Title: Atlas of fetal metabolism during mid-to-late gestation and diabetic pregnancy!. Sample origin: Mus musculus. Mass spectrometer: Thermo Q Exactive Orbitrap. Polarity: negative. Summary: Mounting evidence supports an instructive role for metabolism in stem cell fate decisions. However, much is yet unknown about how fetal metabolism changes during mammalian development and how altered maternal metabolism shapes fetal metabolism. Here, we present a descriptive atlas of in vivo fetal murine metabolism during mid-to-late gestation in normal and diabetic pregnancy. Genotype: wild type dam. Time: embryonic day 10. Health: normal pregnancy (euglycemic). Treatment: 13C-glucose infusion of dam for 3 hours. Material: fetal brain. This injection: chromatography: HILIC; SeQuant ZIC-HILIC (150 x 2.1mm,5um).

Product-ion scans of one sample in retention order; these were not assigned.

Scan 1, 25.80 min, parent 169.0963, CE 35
66.0332 ... 2
71.0120 ... 8
122.0574 ... 2
125.0951 ... 6
140.0696 ... 2
153.0882 ... 2
169.0963 ... 100

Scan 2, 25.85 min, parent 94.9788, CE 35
76.9682 ... 100
94.9787 ... 79

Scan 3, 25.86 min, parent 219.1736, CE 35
219.0766 ... 1
219.1152 ... 1
219.1737 ... 100
219.2192 ... 1
219.2584 ... 1

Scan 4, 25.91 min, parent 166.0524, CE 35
68.9941 ... 5
79.9555 ... 41
80.9634 ... 3
122.9656 ... 1
166.0523 ... 100

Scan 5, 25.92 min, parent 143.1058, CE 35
59.0119 ... 2
76.9899 ... 2
78.9980 ... 3
83.0483 ... 2
99.0432 ... 9
143.1058 ... 100

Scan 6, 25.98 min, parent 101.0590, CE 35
56.9942 ... 93
60.9914 ... 57
61.9866 ... 3
73.0277 ... 4
73.0389 ... 2
99.0409 ... 4
101.0589 ... 100

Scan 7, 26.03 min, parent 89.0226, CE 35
71.0123 ... 3
73.0098 ... 3
89.0226 ... 100

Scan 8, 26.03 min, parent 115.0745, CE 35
59.0122 ... 8
68.9941 ... 13
71.0121 ... 88
71.0484 ... 17
115.0745 ... 100

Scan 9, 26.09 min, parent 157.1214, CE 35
55.0320 ... 1
88.9199 ... 2
90.9697 ... 4
113.0590 ... 9
128.9720 ... 1
157.1216 ... 100

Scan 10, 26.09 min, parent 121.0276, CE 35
50.0116 ... 4
56.0686 ... 5
73.0998 ... 6
93.0327 ... 13
94.9914 ... 9
109.8923 ... 5
121.0276 ... 100

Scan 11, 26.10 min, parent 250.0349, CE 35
79.9557 ... 3
166.0523 ... 100

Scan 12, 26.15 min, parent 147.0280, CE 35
68.9939 ... 49
87.0073 ... 54
106.9419 ... 100
147.0274 ... 96

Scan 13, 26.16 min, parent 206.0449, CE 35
79.9554 ... 7
166.0317 ... 2
166.0524 ... 100
188.9378 ... 2

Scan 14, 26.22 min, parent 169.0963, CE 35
68.0124 ... 3
71.0121 ... 5
81.9511 ... 2
82.0280 ... 2
109.9385 ... 2
124.0030 ... 2
125.0953 ... 6
140.0698 ... 2
142.9097 ... 2
169.0963 ... 100

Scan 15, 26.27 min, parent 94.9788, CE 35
76.9682 ... 100
94.9787 ... 85

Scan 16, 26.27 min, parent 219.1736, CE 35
219.0837 ... 1
219.1157 ... 1
219.1737 ... 100
219.2524 ... 1

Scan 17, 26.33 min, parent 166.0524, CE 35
68.9940 ... 5
79.9555 ... 38
80.9633 ... 3
122.9655 ... 1
166.0523 ... 100

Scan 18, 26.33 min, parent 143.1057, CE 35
59.0121 ... 2
65.8997 ... 2
78.9982 ... 2
99.0431 ... 10
99.0795 ... 2
132.8417 ... 2
143.1056 ... 100

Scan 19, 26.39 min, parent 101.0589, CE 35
56.9942 ... 89
60.9914 ... 48
61.9868 ... 2
73.0278 ... 3
99.0409 ... 3
101.0589 ... 100

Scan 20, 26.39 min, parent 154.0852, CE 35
70.9992 ... 6
83.0889 ... 6
85.0030 ... 6
127.0241 ... 24
127.0374 ... 6
140.9917 ... 6
154.0853 ... 100

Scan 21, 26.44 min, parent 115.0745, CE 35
58.9669 ... 4
68.9941 ... 12
71.0121 ... 85
71.0484 ... 14
115.0745 ... 100

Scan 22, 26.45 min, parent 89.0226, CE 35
71.0120 ... 4
73.0098 ... 3
75.9168 ... 3
89.0226 ... 100

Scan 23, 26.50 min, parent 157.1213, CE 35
80.9493 ... 2
90.9695 ... 7
113.0592 ... 10
134.9712 ... 2
155.1688 ... 2
157.1215 ... 100

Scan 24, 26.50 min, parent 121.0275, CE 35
54.0444 ... 4
77.9759 ... 5
79.9554 ... 5
93.0327 ... 16
94.9910 ... 9
121.0276 ... 100

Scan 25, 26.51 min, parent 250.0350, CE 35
79.9554 ... 2
166.0524 ... 100

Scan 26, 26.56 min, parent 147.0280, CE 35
124.9344 ... 76
147.0278 ... 100

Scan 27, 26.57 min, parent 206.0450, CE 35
79.9556 ... 5
166.0523 ... 100

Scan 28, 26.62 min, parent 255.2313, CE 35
166.0529 ... 2
255.2311 ... 100

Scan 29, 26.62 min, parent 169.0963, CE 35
66.0333 ... 2
68.0123 ... 3
71.0120 ... 7
81.9519 ... 2
105.9269 ... 2
125.0950 ... 7
140.0695 ... 4
142.1216 ... 2
169.0961 ... 100

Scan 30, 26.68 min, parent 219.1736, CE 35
219.0948 ... 1
219.1139 ... 1
219.1737 ... 100
219.2115 ... 1
219.2166 ... 1
219.2641 ... 1

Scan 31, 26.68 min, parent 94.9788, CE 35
76.9682 ... 100
94.9787 ... 85

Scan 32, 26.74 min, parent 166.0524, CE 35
68.9940 ... 5
79.9555 ... 36
80.9634 ... 3
122.9659 ... 1
166.0523 ... 100

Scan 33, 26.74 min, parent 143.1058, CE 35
64.0775 ... 2
78.9982 ... 6
99.0433 ... 8
117.0409 ... 2
125.0585 ... 2
143.1057 ... 100

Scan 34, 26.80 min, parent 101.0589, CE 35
56.9942 ... 90
60.9915 ... 49
61.9866 ... 4
99.0407 ... 4
101.0589 ... 100

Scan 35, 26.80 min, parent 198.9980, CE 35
58.9923 ... 24
68.9940 ... 26
128.9949 ... 100
130.9907 ... 2
146.9858 ... 16
180.9429 ... 3

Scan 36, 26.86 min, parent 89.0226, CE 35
59.0124 ... 3
62.0912 ... 2
71.0122 ... 3
73.0096 ... 3
89.0226 ... 100

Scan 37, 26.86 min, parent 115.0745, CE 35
59.0122 ... 6
68.9939 ... 11
71.0121 ... 100
71.0484 ... 14
103.0106 ... 5
115.0746 ... 99

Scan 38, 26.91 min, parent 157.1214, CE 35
52.0193 ... 1
90.9695 ... 8
113.0589 ... 8
124.8789 ... 2
157.1215 ... 100

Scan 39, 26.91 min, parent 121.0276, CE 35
70.9413 ... 5
79.9558 ... 6
93.0326 ... 16
94.9908 ... 7
121.0276 ... 100

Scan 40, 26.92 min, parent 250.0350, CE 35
79.9556 ... 3
166.0523 ... 100

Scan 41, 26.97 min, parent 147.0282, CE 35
70.0345 ... 37
103.9183 ... 45
132.1360 ... 45
132.8892 ... 40
147.0274 ... 100

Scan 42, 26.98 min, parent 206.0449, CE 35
79.9553 ... 10
166.0524 ... 100
188.9375 ... 2

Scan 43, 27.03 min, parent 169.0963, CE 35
51.9974 ... 2
56.0166 ... 2
71.0120 ... 6
97.1241 ... 2
101.9489 ... 2
125.0950 ... 8
142.1220 ... 4
153.0890 ... 2
169.0962 ... 100

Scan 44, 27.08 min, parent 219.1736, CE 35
219.0875 ... 1
219.1140 ... 1
219.1388 ... 1
219.1737 ... 100
219.2185 ... 1
219.2480 ... 1
219.2710 ... 1

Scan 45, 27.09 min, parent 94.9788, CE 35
76.9682 ... 100
94.9787 ... 82

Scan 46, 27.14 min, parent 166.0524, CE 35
68.9940 ... 5
79.9556 ... 38
80.9635 ... 3
122.9657 ... 1
140.9762 ... 1
166.0523 ... 100

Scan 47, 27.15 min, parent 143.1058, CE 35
57.0127 ... 2
59.0124 ... 2
78.9983 ... 5
99.0431 ... 11
99.0794 ... 3
99.9238 ... 3
143.1056 ... 100

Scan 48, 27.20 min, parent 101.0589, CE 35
56.9942 ... 100
60.9914 ... 53
61.9868 ... 4
73.0278 ... 4
99.0409 ... 3
101.0589 ... 100

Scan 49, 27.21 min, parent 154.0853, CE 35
61.0863 ... 6
85.0024 ... 8
108.9512 ... 7
127.0240 ... 22
142.9943 ... 6
154.0854 ... 100

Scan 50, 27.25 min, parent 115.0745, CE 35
59.0123 ... 6
68.9941 ... 11
71.0121 ... 79
71.0485 ... 16
97.0271 ... 5
115.0746 ... 100

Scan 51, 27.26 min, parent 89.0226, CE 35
59.0122 ... 6
73.0096 ... 5
80.0112 ... 4
89.0226 ... 100

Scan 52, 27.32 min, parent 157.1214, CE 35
54.9174 ... 2
61.8977 ... 1
62.9133 ... 2
74.9337 ... 2
85.9899 ... 2
90.9695 ... 8
113.0589 ... 9
120.8392 ... 2
157.1216 ... 100

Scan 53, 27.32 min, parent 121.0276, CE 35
69.0987 ... 5
79.9553 ... 6
93.0328 ... 13
94.9914 ... 10
121.0277 ... 100

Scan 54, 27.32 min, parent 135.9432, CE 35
78.9577 ... 3
93.0334 ... 2
109.9402 ... 100
135.9431 ... 67

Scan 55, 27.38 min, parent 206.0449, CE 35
79.9554 ... 6
166.0524 ... 100

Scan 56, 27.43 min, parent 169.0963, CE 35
71.0120 ... 9
72.0281 ... 2
82.0278 ... 2
85.0279 ... 2
125.0952 ... 6
130.9819 ... 2
142.1221 ... 3
169.0962 ... 100

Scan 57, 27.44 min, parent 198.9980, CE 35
58.9922 ... 17
68.9940 ... 24
128.9949 ... 100
146.9859 ... 11
180.9426 ... 3

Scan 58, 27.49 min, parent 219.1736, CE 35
219.0944 ... 1
219.1140 ... 1
219.1737 ... 100
219.2649 ... 1

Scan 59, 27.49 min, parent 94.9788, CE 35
76.9683 ... 100
94.9788 ... 80

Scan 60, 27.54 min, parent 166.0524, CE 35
68.9940 ... 4
79.9555 ... 35
80.9633 ... 3
122.9654 ... 1
166.0523 ... 100
